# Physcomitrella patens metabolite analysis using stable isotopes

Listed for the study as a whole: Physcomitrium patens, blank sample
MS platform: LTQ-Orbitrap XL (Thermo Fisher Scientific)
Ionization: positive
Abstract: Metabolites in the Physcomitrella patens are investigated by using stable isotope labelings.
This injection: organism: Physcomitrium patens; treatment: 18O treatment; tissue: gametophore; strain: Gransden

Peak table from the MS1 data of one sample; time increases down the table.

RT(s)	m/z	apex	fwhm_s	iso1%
2947	698.448	2.2e4	33	43
2949	770.490	4.9e4	33	29
2952	727.404	2.4e4	13	44
2952	543.369	1.9e4	16	35
2955	722.448	1.2e5	16	42
2955	705.422	1.1e5	16	42
2960	769.487	1.1e5	30	-
2960	778.547	9.5e4	27	45
2960	729.494	5.1e4	30	45
2960	785.461	5.0e4	33	46
2960	567.442	3.1e4	30	44
2960	738.480	2.9e4	30	40
2960	307.227	2.2e4	27	25
2963	792.563	2.4e4	27	51
2963	1041.780	1.9e4	30	63
2974	310.311	5.9e4	28	16
2974	335.258	5.1e4	44	23
2974	309.243	2.2e4	55	16
2977	801.552	1.0e5	33	52
2977	782.578	5.6e4	55	55
2977	963.605	4.8e4	31	54
2977	985.587	4.0e4	36	57
2977	783.541	2.4e4	22	46
2982	1001.561	2.0e4	33	51
2985	571.473	3.2e4	50	36
2985	409.274	2.4e4	17	27
2985	411.278	1.7e4	14	28
2988	733.526	3.0e4	53	-
2993	506.254	1.4e5	14	32
2993	489.228	1.2e5	11	28
2993	534.286	5.1e4	17	32
2993	576.296	2.1e4	11	34
2996	751.536	1.0e5	50	46
2996	773.518	6.6e4	58	41
2996	789.492	3.8e4	53	51
2996	427.358	3.4e4	42	-
2996	337.274	3.3e4	67	27
2999	776.233	4.4e4	59	-
2999	447.384	2.6e4	58	27
2999	468.390	1.6e4	17	17
